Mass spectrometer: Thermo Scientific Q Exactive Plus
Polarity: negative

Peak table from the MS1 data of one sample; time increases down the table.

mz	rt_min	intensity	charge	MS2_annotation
619.1253	0.64	3.5e6	3
289.9491	0.64	1.4e6	1
560.6049	0.64	1.0e6	2
565.1078	0.64	1.0e6	2
386.9393	0.66	1.6e7	1
500.9198	0.66	4.7e6	-
502.9177	0.66	3.1e6	1
501.9209	0.66	3.0e6	-
472.9248	0.66	1.3e6	-
616.8987	0.66	9.2e5	1
614.8998	0.66	9.1e5	-
474.9224	0.66	9.0e5	1
390.9332	0.66	9.0e5	1
613.1220	0.67	5.9e6	3
614.1240	0.67	1.2e6	-
631.8786	0.67	1.0e6	-
623.7974	0.67	8.5e5	-
272.9590	0.68	7.6e7	1
158.9786	0.68	5.7e7	1
288.9366	0.68	4.3e7	1
174.9561	0.68	3.9e7	1
402.9168	0.68	2.8e7	1
418.8945	0.68	1.3e7	1
516.8973	0.68	9.7e6	1
304.9141	0.68	9.5e6	1
532.8749	0.68	9.2e6	1
159.9793	0.68	7.0e6	1
114.9886	0.68	4.9e6	1
130.9836	0.68	4.8e6	1
727.1610	0.68	3.6e6	2
548.8525	0.68	3.3e6	1
244.9641	0.68	2.8e6	1
146.9613	0.68	2.4e6	-
434.8720	0.68	2.2e6	-
646.8552	0.68	1.6e6	-
630.8773	0.68	1.5e6	-
276.9540	0.68	1.3e6	-
618.8599	0.68	1.3e6	1
662.8327	0.68	1.3e6	1
762.8568	0.68	1.2e6	1
760.8576	0.68	1.1e6	-
776.8359	0.68	1.1e6	1
761.8584	0.68	1.1e6	-
632.8766	0.68	1.1e6	1
488.9025	0.68	1.0e6	1
292.9296	0.68	1.0e6	-
602.8828	0.68	9.7e5	1
504.8803	0.68	9.4e5	-
648.8539	0.68	9.1e5	1
406.9095	0.68	8.7e5	1
145.0984	0.71	3.7e6	-
307.1513	0.71	8.9e5	-	C12H23N2O7-
96.9600	0.72	2.1e7	-
226.9663	0.72	5.4e6	-
98.9559	0.72	9.1e5	-
128.9596	0.73	2.7e7	-
112.9857	0.73	2.0e7	-
242.9399	0.73	3.0e6	-
394.8891	0.73	2.8e6	-
130.9578	0.73	1.9e6	-
173.1045	0.73	1.5e6	-
258.9177	0.73	1.1e6	-
145.0619	0.76	2.5e7	1
275.1252	0.76	1.2e6	-
127.0513	0.76	1.1e6	-
124.0073	0.77	9.7e7	1
132.0301	0.77	9.5e7	1
174.0883	0.77	3.9e7	1
118.0509	0.77	9.7e6	-
88.0404	0.77	8.9e6	-
167.0131	0.77	8.7e6	-
210.0651	0.77	6.4e6	-
167.9972	0.77	5.6e6	-
299.1030	0.77	4.6e6	-
249.0220	0.77	3.6e6	-
309.0163	0.77	3.5e6	-
212.0622	0.77	2.1e6	-
317.0392	0.77	2.0e6	-
197.9399	0.77	2.0e6	-
321.1413	0.77	1.8e6	-
349.1839	0.77	1.5e6	-
204.0044	0.77	1.5e6	-
221.9751	0.77	1.5e6	-
248.0209	0.77	1.4e6	-
259.9307	0.77	1.3e6	-
242.0341	0.77	1.3e6	-
115.0036	0.77	1.3e6	-
293.0423	0.77	1.3e6	-
185.0126	0.77	1.1e6	-
359.0976	0.77	9.7e5	-
181.9661	0.77	9.3e5	-
301.0653	0.77	9.1e5	-
124.9913	0.79	2.2e8	1
215.0328	0.79	6.0e7	1
168.9812	0.79	1.7e7	-
128.0353	0.79	1.4e7	1
147.0492	0.79	9.0e6	1
94.9808	0.79	5.5e6	-
305.0547	0.79	4.7e6	-
326.1092	0.79	2.3e6	-
298.1143	0.79	2.3e6	1
219.9784	0.79	2.2e6	-
287.9619	0.79	2.1e6	-
250.0061	0.79	2.0e6	-
106.9807	0.79	1.9e6	-
182.9968	0.79	1.8e6	-
310.0004	0.79	1.7e6	-
125.9909	0.79	1.5e6	-
539.1382	0.79	1.4e6	-
245.0432	0.79	1.4e6	-
354.1517	0.79	1.3e6	-
304.0707	0.79	1.3e6	-
196.0285	0.79	1.1e6	-
198.9239	0.79	9.8e5	-
158.0458	0.79	9.7e5	-
122.9758	0.79	9.2e5	-
179.0561	0.80	1.6e7	1
225.0616	0.80	1.0e7	1
377.0854	0.80	5.0e6	1
467.1074	0.80	4.3e6	-
488.1619	0.80	2.0e6	1	C17H30NO15-
161.0455	0.80	1.7e6	-
319.0340	0.80	1.4e6	-
165.0404	0.80	1.4e6	-
274.1044	0.80	1.3e6	-
549.1670	0.80	1.1e6	-
101.0243	0.80	1.0e6	-
474.1463	0.80	9.0e5	-
734.1685	0.80	8.8e5	2
170.9969	0.81	1.8e7	-
193.0353	0.81	1.8e7	1	C6H9O7-
387.1144	0.81	8.5e6	1
256.0594	0.81	8.1e6	-
195.0510	0.81	5.7e6	1
346.0812	0.81	3.6e6	-
242.0517	0.81	3.4e6	-
152.0022	0.81	3.0e6	-
185.0221	0.81	2.5e6	-
258.0563	0.81	2.3e6	-
223.0823	0.81	2.2e6	-
169.0618	0.81	2.0e6	-
341.1088	0.81	1.9e6	-
466.1232	0.81	1.7e6	1
113.0243	0.81	1.5e6	-
119.0349	0.81	1.5e6	-
247.0935	0.81	1.4e6	-
308.0988	0.81	1.1e6	-
159.0775	0.81	1.0e6	-
439.0760	0.81	1.0e6	-
367.1358	0.81	9.7e5	-
152.9863	0.82	3.6e7	-
157.0366	0.82	1.3e7	-	C4H5N4O3-
283.0782	0.82	8.8e6	-
216.0877	0.82	4.4e6	-
266.0882	0.82	3.4e6	-
149.0454	0.82	3.2e6	-
220.0826	0.82	1.6e6	-
275.0885	0.82	1.4e6	-
210.0078	0.82	1.3e6	-
191.0197	0.84	5.2e6	1
139.0513	0.84	3.7e6	-
214.0721	0.84	2.7e6	1
235.0459	0.84	2.0e6	-
294.0652	0.84	1.9e6	-
209.0666	0.84	1.6e6	-
176.0564	0.84	1.5e6	-
191.0561	0.84	1.5e6	-
184.0727	0.84	1.3e6	-
344.0989	0.84	1.0e6	-
105.0192	0.84	9.3e5	-
174.0408	0.84	8.6e5	-
133.0142	0.85	1.1e8	-	C4H5O5-
172.0615	0.85	3.3e7	-	C7H10NO4-
166.0179	0.85	1.6e7	-
202.0721	0.85	1.2e7	-	C8H12NO5-
111.0199	0.85	1.1e7	-
115.0036	0.85	7.7e6	-
135.0311	0.85	7.1e6	-
177.0405	0.85	7.0e6	-	C6H9O6-
147.0299	0.85	5.6e6	-
292.1038	0.85	5.4e6	1	C11H18NO8-
188.0565	0.85	5.3e6	1
205.0353	0.85	4.2e6	-	C7H9O7-
224.0234	0.85	4.0e6	-
267.0733	0.85	2.9e6	1	C10H11N4O5-
180.0336	0.85	2.5e6	1
223.0459	0.85	2.5e6	-
145.0142	0.85	2.0e6	-
207.0510	0.85	2.0e6	-
245.1142	0.85	1.9e6	-	C10H17N2O5-
229.0829	0.85	1.7e6	-
243.0986	0.85	1.5e6	-
251.0779	0.85	1.4e6	-
180.0528	0.85	1.2e6	-
228.0514	0.85	1.1e6	-
187.0361	0.85	1.1e6	-
203.0198	0.85	1.1e6	-
186.0408	0.85	1.0e6	-
129.0193	0.85	9.3e5	-
216.0513	0.85	8.7e5	-
103.0036	0.86	1.3e7	1
182.0459	0.86	3.7e6	1
158.9785	0.88	1.0e6	-
175.0248	0.89	4.4e6	1	Tricarballylic acid, C6H8O6 [M-H]-
89.0244	0.89	3.9e6	1
166.0509	0.90	1.8e6	-
194.0492	0.90	1.6e6	-
200.0564	0.91	1.4e6	1
130.0873	0.91	1.1e6	-
117.0192	0.93	4.0e8	1
273.0018	0.93	6.7e6	1
257.0278	0.93	2.9e6	1	C8H10NaO8-
375.0417	0.93	1.8e6	1	C18H10F3N2O2S-
257.0155	0.93	1.4e6	1
391.0193	0.93	1.4e6	1
99.0087	0.94	7.9e6	1	C4H3O3-
117.0158	0.95	3.3e6	-
117.0148	0.97	2.6e6	-
117.0136	0.97	1.0e6	-
101.0243	0.97	8.8e5	-
146.0459	1.07	1.3e6	-
88.9880	1.19	9.8e5	-
133.0142	1.23	8.9e6	1
88.9880	1.26	1.6e6	-
172.0616	1.26	9.7e6	1
103.0036	1.26	6.6e6	1
613.1217	1.26	2.2e6	3
224.0235	1.26	1.4e6	-	C6H10NO6S-
333.0955	1.26	1.0e6	-
560.6051	1.26	8.6e5	2
151.0261	1.27	9.1e7	1
135.0312	1.27	1.8e7	1
202.0721	1.27	1.4e7	1	C8H12NO5-
128.0353	1.27	1.4e7	1
111.0199	1.27	1.2e7	1
187.0612	1.27	1.0e7	1	C8H11O5-
147.0299	1.27	9.6e6	-	C5H7O5-
148.0438	1.27	7.3e6	1
177.0405	1.27	6.7e6	1	C6H9O6-
89.0244	1.27	6.1e6	1
167.0210	1.27	5.4e6	-	Uric acid, C5H4N4O3 [M-H]-
191.0198	1.27	4.7e6	1	Citric acid, C6H8O7 [M-H]-
180.0337	1.27	3.1e6	1	C5H10NO4S-
290.0882	1.27	2.0e6	1	C11H16NO8-
292.1038	1.27	1.9e6	1
122.0247	1.27	1.8e6	-
617.7935	1.27	1.7e6	3
186.0408	1.27	1.5e6	-
243.0986	1.27	1.4e6	1	C10H15N2O5-
229.0829	1.27	1.4e6	1	C9H13N2O5-
152.0232	1.27	1.3e6	-
129.0194	1.27	1.3e6	-
145.0143	1.27	1.2e6	-
174.0408	1.27	1.2e6	-
207.0510	1.27	1.1e6	-
203.0198	1.27	1.1e6	-
260.0776	1.27	1.1e6	1	C10H14NO7-
215.1038	1.27	1.1e6	1
243.0623	1.27	1.0e6	1
324.0949	1.27	9.8e5	-
189.0405	1.27	9.3e5	-
133.0506	1.27	9.0e5	-
622.4655	1.27	8.7e5	3
188.0564	1.32	7.1e6	1
205.0353	1.34	2.1e6	1	C7H9O7-
180.0665	1.36	1.8e7	1
495.1830	1.41	9.6e5	1	C19H31N2O13-
115.0037	1.42	1.3e6	-
254.0703	1.44	4.2e6	1
117.0147	1.44	2.3e6	-
157.0141	1.45	1.1e6	1
175.0247	1.46	6.4e6	1
292.1037	1.46	6.1e6	1
410.1302	1.46	1.9e6	1
89.0243	1.46	1.6e6	-
118.0225	1.48	2.2e7	-
117.0192	1.48	4.8e8	1
99.0087	1.48	9.4e6	1
355.0992	1.48	1.1e6	1
235.0458	1.48	9.0e5	1
345.0938	1.49	9.0e5	1
257.0279	1.50	1.7e6	-
287.9573	1.51	1.2e6	-
288.9653	1.51	1.1e6	-
245.1142	1.57	1.7e6	1	Val-Glu, C10H18N2O5 [M-H]-
130.0873	1.61	4.0e6	1
161.0455	1.63	1.1e6	1	C6H9O5-
125.0356	1.65	4.6e6	1
194.0493	1.71	1.5e6	1
180.0528	1.72	2.2e6	1
251.0786	1.72	1.6e6	1
182.0460	1.73	2.0e6	1
267.0735	1.91	3.2e6	1	C10H11N4O5-
225.0882	1.91	1.9e6	1
147.0664	2.11	1.3e6	1
131.0349	2.18	3.1e6	-
131.0349	2.22	3.9e6	1
115.0401	2.48	1.7e6	1
164.0718	2.53	4.6e6	-	C9H10NO2-
287.0885	2.62	2.5e6	1
241.0831	2.62	1.4e6	1
304.0787	2.63	1.6e6	1
164.0717	2.70	1.3e7	1
131.0350	3.01	3.3e6	-
131.0350	3.09	7.0e6	1
187.1090	3.22	8.9e5	1
218.1036	3.41	1.9e6	1	pantothenic acid, C9H17NO5 [M-H]-
206.0461	3.89	6.3e6	1
165.0307	3.96	5.7e6	1
145.0508	4.12	1.2e6	-	C6H9O4-
269.1146	4.14	2.6e6	1
117.0558	4.14	2.0e6	1
145.0508	4.19	3.8e6	1	C6H9O4-
145.0508	4.42	2.5e6	1	C6H9O4-
203.0829	4.53	1.0e7	1
251.1140	4.55	2.1e6	1
313.1047	4.55	2.1e6	1	C13H17N2O7-
181.0510	4.57	1.2e6	1
227.1405	4.58	2.0e6	1
253.0834	4.76	2.2e6	1
224.0568	4.82	3.0e6	1	C10H10NO5-
129.0558	4.96	7.3e6	1
327.1202	4.99	8.9e6	1	C14H19N2O7-
145.0508	5.09	9.6e5	1
186.0562	5.13	7.7e6	1	C11H8NO2-
142.0663	5.13	4.4e6	1
245.1298	5.13	3.1e6	1	C14H17N2O2-
295.1401	5.13	2.4e6	1
291.1354	5.13	1.9e6	1
257.1399	5.18	9.4e5	1
206.0461	5.34	1.4e6	1
327.1198	5.43	9.6e7	1	C14H19N2O7-
655.2466	5.43	1.8e7	1
390.1156	5.43	2.6e6	1
677.2288	5.43	1.3e6	1
283.0937	5.43	1.0e6	1	C12H15N2O6-
165.0194	5.45	9.4e5	-
129.0558	5.48	7.6e6	1
165.0195	5.51	2.4e6	-
165.0194	5.54	3.0e6	-
159.0665	5.59	1.2e6	1
268.1353	5.60	3.6e6	1
339.1664	5.60	2.1e6	1
165.0195	5.66	1.2e7	1
121.0296	5.66	2.0e6	1
229.0985	5.70	2.2e6	1
179.0352	5.73	3.8e6	1	C9H7O4-
224.0568	5.76	1.1e6	1	C10H10NO5-
209.0458	5.90	1.0e6	1	C10H9O5-
421.1368	5.92	9.7e5	1	C18H21N4O8-
563.1620	5.93	1.4e6	1
308.0779	5.98	2.4e6	1
383.1926	5.98	2.0e6	1
285.1710	5.99	1.2e6	1
222.0775	6.05	1.0e6	1
131.0714	6.07	2.6e6	-
131.0714	6.13	3.7e6	1
121.0296	6.13	2.0e6	1
299.1503	6.22	1.9e6	1
362.1460	6.22	8.8e5	1
356.1102	6.25	1.4e7	1
419.1060	6.25	8.6e5	1
172.0982	6.27	9.8e5	1
230.1037	6.31	8.9e5	1
427.2187	6.32	1.8e6	1
190.0512	6.38	1.6e6	1
159.0664	6.39	9.9e5	-
230.1037	6.51	1.4e6	1
172.0982	6.54	1.2e6	1
159.0665	6.55	7.8e6	1
285.0996	6.56	2.4e6	1
163.0403	6.56	1.3e6	1
243.1240	6.56	1.2e6	1
471.2449	6.61	1.6e6	1
209.0458	6.66	3.5e6	1	C10H9O5-
285.1710	6.68	6.1e6	1
515.2714	6.88	1.4e6	1
207.0666	6.89	1.0e6	1
312.1206	6.89	9.2e5	1
173.0821	6.93	2.0e6	1
323.1616	6.98	1.2e6	1
165.0558	7.02	8.1e6	-
165.0558	7.09	1.9e7	1
211.0614	7.09	2.0e6	1
121.0659	7.09	1.4e6	1
264.0879	7.09	9.9e5	1
559.2972	7.12	1.2e6	1
112.9857	7.26	8.8e5	-
193.0506	7.28	7.9e6	1
223.0614	7.31	2.1e6	1
301.1658	7.33	1.2e7	1	C15H25O6-
392.0988	7.33	2.4e6	1
364.1616	7.33	9.2e5	1	C15H26NO9-
375.1086	7.34	3.8e6	1
603.3229	7.34	1.2e6	1
329.1032	7.34	9.0e5	1
679.3758	7.42	1.2e6	1
647.3499	7.54	9.3e5	1
193.0507	7.59	2.2e7	1	C10H9O4-
323.1614	7.59	2.1e6	1
